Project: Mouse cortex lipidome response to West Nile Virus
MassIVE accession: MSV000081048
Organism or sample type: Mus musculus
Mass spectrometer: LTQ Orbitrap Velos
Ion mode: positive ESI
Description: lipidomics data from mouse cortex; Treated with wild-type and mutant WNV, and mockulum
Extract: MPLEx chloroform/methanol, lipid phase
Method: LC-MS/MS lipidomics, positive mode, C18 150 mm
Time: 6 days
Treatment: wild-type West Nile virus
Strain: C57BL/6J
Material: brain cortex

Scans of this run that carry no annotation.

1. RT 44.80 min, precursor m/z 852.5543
414.361 / 21
468.185 / 17
569.109 / 29
573.696 / 26
627.504 / 18
663.089 / 15
765.404 / 100
809.650 / 18
811.552 / 12
819.498 / 5
823.983 / 26
834.507 / 18

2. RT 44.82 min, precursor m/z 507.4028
177.199 / 6
207.206 / 18
211.088 / 13
248.247 / 22
283.329 / 6
292.323 / 12
309.261 / 31
425.357 / 28
435.488 / 13
489.520 / 100

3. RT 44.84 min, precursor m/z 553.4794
409.336 / 10
427.329 / 1
463.415 / 12
481.413 / 100
499.502 / 1
535.453 / 41

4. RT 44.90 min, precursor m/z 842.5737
431.215 / 10
449.347 / 9
464.343 / 11
483.409 / 12
500.542 / 17
513.516 / 10
518.550 / 14
537.431 / 10
622.512 / 39
623.984 / 14
624.602 / 39
625.580 / 69
635.822 / 15
641.605 / 11
657.667 / 57
671.718 / 13
688.645 / 13
701.745 / 19
707.808 / 9
718.621 / 12
755.574 / 18
757.672 / 16
779.699 / 15
783.474 / 20
787.601 / 100
810.532 / 17
824.666 / 74
825.674 / 17

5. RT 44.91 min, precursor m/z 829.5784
184.123 / 85
203.117 / 63
219.186 / 100
227.205 / 7
360.284 / 26
376.174 / 12
437.194 / 13
526.276 / 28
547.051 / 32
646.684 / 19
665.421 / 10
689.492 / 46
731.616 / 14
741.618 / 31
742.617 / 44
744.684 / 12
749.435 / 27
755.752 / 22
767.517 / 14
770.495 / 14
772.725 / 21
782.587 / 5
783.221 / 27
786.563 / 74
811.651 / 87

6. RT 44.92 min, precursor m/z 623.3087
131.100 / 9
141.054 / 8
145.095 / 8
155.036 / 7
157.080 / 7
159.042 / 7
169.116 / 7
171.002 / 10
173.170 / 7
181.092 / 9
183.080 / 11
185.065 / 7
197.112 / 11
201.149 / 13
209.074 / 7
211.174 / 10
213.194 / 6
223.144 / 9
237.158 / 6
239.094 / 22
265.173 / 6
293.246 / 8
297.187 / 6
311.243 / 6
313.220 / 100
367.232 / 26
383.259 / 6
606.386 / 6

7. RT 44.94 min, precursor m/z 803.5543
184.067 / 7
185.113 / 7
219.203 / 23
255.150 / 5
307.085 / 9
347.243 / 9
464.219 / 15
502.345 / 6
517.170 / 10
618.438 / 17
620.555 / 10
649.682 / 4
672.359 / 7
675.506 / 12
705.455 / 6
741.891 / 22
747.497 / 21
759.982 / 14
760.674 / 39
761.313 / 7
771.572 / 6
785.832 / 53
786.533 / 25
803.561 / 100

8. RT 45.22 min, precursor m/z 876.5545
577.893 / 20
608.509 / 100
642.513 / 40
710.130 / 29
721.667 / 15
744.517 / 84
781.184 / 53
788.545 / 78
789.602 / 81
858.659 / 89

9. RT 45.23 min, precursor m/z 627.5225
145.034 / 1
157.061 / 2
158.096 / 2
162.142 / 2
175.176 / 1
199.135 / 1
203.067 / 4
204.140 / 4
243.176 / 1
265.333 / 2
266.289 / 1
269.172 / 5
270.270 / 8
271.332 / 6
284.323 / 2
287.159 / 2
308.295 / 1
327.278 / 1
338.371 / 2
339.250 / 50
340.251 / 100
341.245 / 80
343.221 / 1
344.298 / 3
394.281 / 2
395.302 / 2
564.598 / 3
609.547 / 1

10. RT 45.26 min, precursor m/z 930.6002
269.014 / 1
286.931 / 42
287.945 / 8
339.342 / 2
625.543 / 100
626.741 / 2
647.399 / 3
648.375 / 1
665.560 / 1
666.537 / 3
745.559 / 2
768.474 / 1
842.593 / 2
843.613 / 8
885.519 / 2
912.682 / 2

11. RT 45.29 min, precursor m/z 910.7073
282.960 / 13
283.991 / 11
284.949 / 10
286.006 / 2
314.052 / 2
386.343 / 2
527.415 / 2
547.355 / 2
565.409 / 1
600.447 / 2
626.578 / 8
627.405 / 2
628.557 / 11
629.370 / 2
645.751 / 1
647.615 / 4
648.634 / 30
649.586 / 46
650.545 / 100
651.735 / 5
668.558 / 3
725.632 / 25
728.436 / 2
812.778 / 5
823.656 / 8
851.048 / 1
874.888 / 2
892.766 / 5

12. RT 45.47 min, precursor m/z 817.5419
179.063 / 1
184.202 / 4
203.069 / 3
219.157 / 89
464.245 / 2
469.738 / 2
503.312 / 1
520.427 / 2
526.306 / 12
576.337 / 18
600.604 / 4
632.322 / 24
645.526 / 5
661.481 / 1
664.813 / 2
677.518 / 1
682.460 / 2
687.834 / 7
688.473 / 39
700.624 / 3
719.728 / 2
743.318 / 8
744.454 / 100
754.570 / 3
758.921 / 6
761.793 / 2
774.682 / 3
799.607 / 3

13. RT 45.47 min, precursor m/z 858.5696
93.069 / 3
96.129 / 3
110.020 / 5
120.966 / 18
131.085 / 4
143.852 / 3
174.834 / 3
184.073 / 40
187.906 / 3
202.157 / 3
207.997 / 100
209.001 / 5
210.001 / 6
227.259 / 3
263.153 / 4
283.018 / 6
286.012 / 3
301.055 / 3
408.942 / 3
430.758 / 3
524.190 / 3
613.673 / 3
651.528 / 11
673.511 / 34

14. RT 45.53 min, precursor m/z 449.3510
100.140 / 8
121.036 / 2
141.035 / 89
142.146 / 46
143.170 / 13
149.091 / 3
151.098 / 2
166.860 / 2
211.237 / 2
253.241 / 2
259.184 / 2
289.195 / 37
290.191 / 88
291.178 / 100
295.293 / 1
308.189 / 15
309.266 / 20
310.265 / 1
323.285 / 2
377.270 / 2
383.457 / 6
390.835 / 4
392.721 / 2
404.708 / 2
413.484 / 4
431.455 / 19
432.288 / 2
433.282 / 2

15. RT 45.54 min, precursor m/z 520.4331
197.972 / 15
204.007 / 23
246.215 / 21
282.032 / 45
298.191 / 11
390.320 / 27
413.422 / 65
414.229 / 24
415.363 / 24
416.044 / 26
457.523 / 73
462.565 / 49
475.449 / 37
484.535 / 40
502.547 / 100
503.322 / 63
506.257 / 35

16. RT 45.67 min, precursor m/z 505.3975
137.027 / 8
167.188 / 6
180.007 / 11
199.189 / 10
224.086 / 6
267.209 / 19
285.013 / 8
312.284 / 12
319.356 / 7
321.190 / 17
333.308 / 13
394.465 / 34
432.200 / 16
433.429 / 12
447.313 / 10
456.532 / 20
460.352 / 100
464.347 / 26
469.449 / 47
477.712 / 35
478.408 / 25
486.464 / 17
487.409 / 64
488.467 / 18
489.171 / 16
496.458 / 31

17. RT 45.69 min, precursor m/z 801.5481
184.054 / 23
202.964 / 6
219.182 / 100
253.241 / 3
443.366 / 2
447.759 / 4
463.444 / 10
464.229 / 4
494.443 / 4
515.266 / 2
533.369 / 5
557.481 / 2
560.381 / 6
581.626 / 4
618.503 / 4
636.035 / 10
659.737 / 11
660.973 / 10
689.597 / 9
728.321 / 12
740.882 / 10
742.480 / 20
743.850 / 6
755.552 / 7
756.334 / 5
783.017 / 41
783.653 / 47
784.486 / 63

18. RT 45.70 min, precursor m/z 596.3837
378.426 / 6
541.343 / 3
551.313 / 100
578.751 / 7
579.472 / 4

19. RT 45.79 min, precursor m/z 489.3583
170.144 / 1
205.989 / 5
208.086 / 8
220.051 / 1
350.359 / 32
351.329 / 2
388.330 / 9
400.986 / 1
406.309 / 26
407.238 / 1
436.476 / 2
471.410 / 58
472.394 / 100
473.346 / 6

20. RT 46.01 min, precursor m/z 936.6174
267.316 / 18
574.629 / 29
602.450 / 20
655.509 / 26
676.620 / 39
721.668 / 35
729.492 / 27
747.580 / 17
764.408 / 18
774.464 / 28
795.745 / 21
812.640 / 21
816.626 / 100
846.972 / 21
847.573 / 20
849.582 / 17
850.471 / 35
873.737 / 40
877.648 / 52
878.569 / 16
880.842 / 22
891.760 / 21
893.397 / 56
899.791 / 20
900.747 / 18
917.639 / 20
918.814 / 88
919.817 / 37

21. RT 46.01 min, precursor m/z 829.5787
91.054 / 5
93.101 / 5
109.101 / 6
178.971 / 94
184.072 / 100
185.076 / 9
207.833 / 4
219.173 / 86
241.864 / 4
412.722 / 4
424.150 / 4
472.910 / 4
515.421 / 4
547.303 / 4
651.532 / 30
673.513 / 60
685.475 / 4
742.435 / 11

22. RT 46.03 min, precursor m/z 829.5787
183.953 / 3
366.359 / 7
464.063 / 11
563.260 / 16
646.725 / 7
658.426 / 9
673.576 / 100
716.167 / 10
742.790 / 13
756.691 / 13
773.304 / 5
785.979 / 17
811.741 / 13
820.096 / 9
820.854 / 10

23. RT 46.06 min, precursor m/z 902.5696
227.249 / 7
394.298 / 1
695.516 / 2
717.595 / 7
718.707 / 2
719.645 / 8
793.534 / 1
815.618 / 11
816.716 / 1
841.563 / 3
842.551 / 16
843.520 / 100
844.644 / 1
858.903 / 2
881.546 / 1
884.733 / 5
885.540 / 1

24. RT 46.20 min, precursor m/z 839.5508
183.979 / 100
284.221 / 37
313.911 / 34
419.440 / 24
439.293 / 68
455.296 / 31
486.953 / 37
499.146 / 34
509.323 / 52
521.327 / 32
526.151 / 24
527.375 / 36
654.497 / 27
656.497 / 39
695.552 / 25
719.469 / 32
741.727 / 32
754.482 / 27
762.388 / 32
765.386 / 27
779.734 / 48
780.394 / 47
781.545 / 78
796.411 / 46
803.584 / 32
806.601 / 32
807.384 / 46
821.544 / 62

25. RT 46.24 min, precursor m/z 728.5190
184.058 / 100
184.971 / 5
298.291 / 12
343.207 / 6
445.312 / 5
471.483 / 7
566.569 / 18
692.775 / 12

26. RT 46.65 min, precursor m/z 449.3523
99.049 / 15
141.133 / 46
143.163 / 6
149.072 / 8
150.013 / 2
151.074 / 4
168.082 / 2
171.146 / 2
179.118 / 2
195.067 / 2
267.245 / 3
289.083 / 39
290.152 / 90
291.259 / 100
295.269 / 2
307.197 / 3
308.331 / 8
309.231 / 13
319.135 / 2
323.243 / 3
366.785 / 2
377.374 / 3
393.334 / 3
404.886 / 2
413.359 / 8
417.235 / 2
421.679 / 3
432.471 / 4

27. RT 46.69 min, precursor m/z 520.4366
159.197 / 4
169.094 / 6
195.087 / 7
220.867 / 8
226.152 / 5
244.001 / 6
254.228 / 3
256.196 / 4
264.196 / 61
280.256 / 5
282.332 / 12
313.187 / 5
315.145 / 6
375.757 / 4
390.333 / 5
448.202 / 6
457.138 / 8
457.794 / 6
460.462 / 15
462.335 / 6
475.322 / 36
476.145 / 7
484.694 / 5
490.394 / 23
501.684 / 10
502.479 / 100
503.353 / 56
504.256 / 7

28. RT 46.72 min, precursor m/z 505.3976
142.109 / 4
149.125 / 4
170.078 / 8
206.133 / 20
221.186 / 3
238.265 / 8
265.110 / 6
293.043 / 5
300.238 / 11
307.350 / 4
310.387 / 4
366.444 / 29
386.335 / 18
391.291 / 9
393.390 / 8
416.435 / 8
422.292 / 49
448.547 / 10
452.394 / 11
459.282 / 10
460.459 / 53
469.316 / 20
473.565 / 15
486.316 / 4
487.448 / 35
488.405 / 100
489.455 / 7
497.051 / 14

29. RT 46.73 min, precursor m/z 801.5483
184.098 / 34
203.009 / 22
219.236 / 100
257.120 / 28
425.348 / 23
426.200 / 28
577.498 / 21
585.406 / 19
611.578 / 29
615.989 / 31
645.685 / 29
660.701 / 21
661.729 / 40
681.572 / 20
685.743 / 25
701.421 / 31
703.608 / 47
706.824 / 31
714.551 / 26
740.723 / 24
741.684 / 46
742.669 / 50
743.774 / 29
755.580 / 24
758.773 / 24
770.442 / 35
783.725 / 87
784.544 / 56

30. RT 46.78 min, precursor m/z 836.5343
490.412 / 2
492.865 / 3
507.343 / 2
508.406 / 3
509.394 / 3
554.426 / 1
570.393 / 3
571.688 / 2
580.407 / 2
599.345 / 2
649.712 / 5
650.558 / 8
651.559 / 100
653.223 / 8
664.520 / 2
677.692 / 1
738.486 / 10
748.142 / 3
749.568 / 22
776.646 / 3
777.457 / 4
792.632 / 1
800.486 / 2
804.486 / 2
817.785 / 2
818.528 / 5
826.962 / 1
828.247 / 3

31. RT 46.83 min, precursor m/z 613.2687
239.193 / 35
327.276 / 5
339.949 / 16
357.137 / 1
358.102 / 2
550.573 / 1
580.425 / 1
594.485 / 3
596.148 / 100

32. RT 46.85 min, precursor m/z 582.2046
122.948 / 4
221.118 / 6
237.097 / 14
270.235 / 5
284.332 / 6
296.015 / 14
297.332 / 20
310.315 / 22
327.346 / 4
340.415 / 7
404.426 / 5
464.453 / 6
482.536 / 6
483.858 / 6
497.678 / 5
500.577 / 5
503.119 / 5
510.536 / 6
522.300 / 4
523.502 / 19
525.325 / 100
526.232 / 73
527.432 / 13
533.379 / 19
537.613 / 8
549.450 / 4
563.455 / 31
564.475 / 13

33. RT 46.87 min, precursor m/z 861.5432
327.195 / 2
486.463 / 6
523.420 / 4
587.361 / 2
601.565 / 25
619.759 / 2
623.477 / 3
625.652 / 4
654.669 / 3
675.630 / 5
676.625 / 100
684.806 / 4
700.309 / 2
719.519 / 3
721.599 / 5
722.719 / 3
743.921 / 3
763.569 / 32
770.611 / 2
774.501 / 3
776.524 / 17
787.458 / 5
801.790 / 6
825.778 / 3
829.657 / 3
830.369 / 2
843.019 / 3
843.743 / 12

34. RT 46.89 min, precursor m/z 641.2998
185.188 / 8
265.285 / 17
329.252 / 6
341.350 / 100
361.184 / 5
383.899 / 8
439.462 / 21
523.414 / 6
585.610 / 28
595.993 / 18
597.229 / 7
607.582 / 9
613.921 / 26
620.646 / 25
623.593 / 50
624.303 / 13
634.742 / 10

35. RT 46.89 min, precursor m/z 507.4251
113.147 / 4
116.152 / 3
149.023 / 5
170.096 / 25
171.105 / 10
195.064 / 5
206.072 / 75
208.069 / 70
229.118 / 4
243.017 / 9
271.860 / 5
366.289 / 8
368.290 / 6
386.259 / 39
388.256 / 35
424.233 / 100
471.327 / 6
490.279 / 43

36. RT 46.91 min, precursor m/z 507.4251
170.048 / 6
206.135 / 15
207.136 / 5
208.128 / 10
225.088 / 5
311.337 / 2
368.429 / 4
386.327 / 9
387.460 / 2
388.308 / 23
417.347 / 8
424.203 / 63
425.128 / 11
435.477 / 10
445.536 / 3
466.070 / 3
471.549 / 18
489.519 / 29
490.383 / 100

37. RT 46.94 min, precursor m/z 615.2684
239.239 / 21
241.277 / 10
340.035 / 4
341.034 / 1
342.015 / 11
570.280 / 21
596.438 / 2
598.165 / 100

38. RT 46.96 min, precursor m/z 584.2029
187.015 / 2
197.173 / 2
237.066 / 14
238.152 / 16
283.153 / 7
311.026 / 13
329.346 / 2
336.855 / 2
355.235 / 2
373.080 / 5
379.394 / 3
397.212 / 5
429.340 / 2
431.287 / 6
443.407 / 3
461.365 / 3
511.616 / 3
520.656 / 6
523.541 / 3
527.421 / 7
528.069 / 12
534.388 / 9
535.198 / 100
538.339 / 23
547.364 / 2
552.549 / 6
565.561 / 25
566.501 / 4

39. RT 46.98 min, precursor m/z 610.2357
109.101 / 2
110.893 / 2
133.869 / 2
134.972 / 2
149.044 / 20
221.084 / 34
237.078 / 4
239.095 / 14
266.995 / 3
281.050 / 14
285.009 / 30
299.061 / 21
344.977 / 7
355.069 / 100
380.745 / 2
400.984 / 10
403.898 / 2
415.034 / 9
418.995 / 7
443.012 / 2
521.333 / 2
523.736 / 2
536.483 / 3

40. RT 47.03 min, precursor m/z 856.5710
183.991 / 100
184.982 / 26
186.069 / 9
207.966 / 7
527.439 / 1
528.434 / 1
545.451 / 1
568.523 / 1
569.504 / 2
570.450 / 4
649.595 / 12
671.580 / 49
689.652 / 3
758.525 / 7
769.560 / 30

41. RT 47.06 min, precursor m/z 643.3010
262.181 / 57
283.099 / 23
340.186 / 66
392.082 / 34
450.140 / 42
524.711 / 60
587.696 / 67
626.336 / 100

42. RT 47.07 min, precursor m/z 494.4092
125.108 / 3
175.112 / 7
291.117 / 7
356.265 / 4
416.211 / 3
433.218 / 5
436.458 / 6
439.310 / 45
449.391 / 100
459.391 / 3
475.520 / 4
476.730 / 10
477.413 / 14

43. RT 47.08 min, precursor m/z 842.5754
134.010 / 5
184.073 / 100
193.038 / 7
198.973 / 27
207.997 / 7
227.200 / 7
237.055 / 4
239.098 / 4
282.847 / 4
293.346 / 4
339.289 / 17
347.893 / 4
373.418 / 5
429.415 / 5
453.433 / 5
514.282 / 4
573.284 / 3
613.250 / 4
625.517 / 14
635.453 / 5
684.988 / 4

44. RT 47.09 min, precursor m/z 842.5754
189.195 / 3
385.751 / 6
514.330 / 3
552.511 / 3
558.156 / 3
586.275 / 3
624.446 / 7
701.392 / 2
718.520 / 2
719.573 / 2
774.356 / 7
781.687 / 3
783.437 / 12
824.690 / 6
842.568 / 100

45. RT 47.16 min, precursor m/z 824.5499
623.609 / 5
683.939 / 6
765.605 / 22
767.053 / 5
792.492 / 10
824.560 / 100

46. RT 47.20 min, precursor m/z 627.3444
143.099 / 2
150.146 / 3
169.075 / 4
177.051 / 2
193.134 / 2
201.184 / 3
217.241 / 2
222.097 / 2
229.292 / 2
233.020 / 2
241.183 / 4
244.267 / 2
268.210 / 2
286.235 / 3
339.194 / 6
340.318 / 26
341.240 / 86
342.257 / 100
343.375 / 52
366.367 / 2
395.276 / 2
396.410 / 5
397.304 / 4
403.249 / 2
435.173 / 4
448.397 / 3
534.225 / 2
609.392 / 4

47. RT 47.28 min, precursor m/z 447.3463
85.053 / 10
99.122 / 7
141.010 / 42
148.930 / 8
289.042 / 100
307.098 / 18

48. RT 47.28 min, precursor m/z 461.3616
99.100 / 32
133.056 / 2
141.146 / 100
149.059 / 8
155.177 / 48
167.105 / 7
208.207 / 1
221.941 / 2
253.277 / 2
275.030 / 2
280.326 / 3
289.268 / 81
293.229 / 1
301.927 / 4
303.164 / 65
307.157 / 64
321.265 / 40
335.339 / 3
359.304 / 1
373.683 / 1
379.450 / 3
383.295 / 2
404.110 / 1
405.049 / 6
409.420 / 2
429.419 / 9
444.246 / 2
445.295 / 3

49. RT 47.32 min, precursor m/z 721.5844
150.978 / 21
184.052 / 100
247.137 / 9
263.277 / 12
264.144 / 6
325.315 / 10
329.357 / 31
432.270 / 13
454.503 / 6
467.554 / 8
507.807 / 10
514.352 / 24
542.706 / 20
560.628 / 9
572.605 / 40
595.462 / 17
604.656 / 19
611.629 / 15
623.683 / 37
662.690 / 57
665.510 / 15
677.492 / 7
702.682 / 26
704.521 / 88
705.632 / 86

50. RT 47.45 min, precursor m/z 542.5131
201.145 / 10
222.141 / 7
241.135 / 7
259.197 / 7
297.161 / 9
311.211 / 4
368.188 / 6
370.223 / 4
384.287 / 7
405.695 / 4
416.237 / 10
424.473 / 6
427.434 / 6
442.441 / 4
461.685 / 7
479.438 / 39
483.386 / 16
484.360 / 7
490.598 / 16
497.463 / 100
500.238 / 8
506.318 / 6
507.040 / 7
507.659 / 11
514.880 / 6
524.465 / 21
525.507 / 80
526.560 / 3

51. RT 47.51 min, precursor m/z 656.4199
443.176 / 5
499.238 / 100
555.301 / 66
611.363 / 15
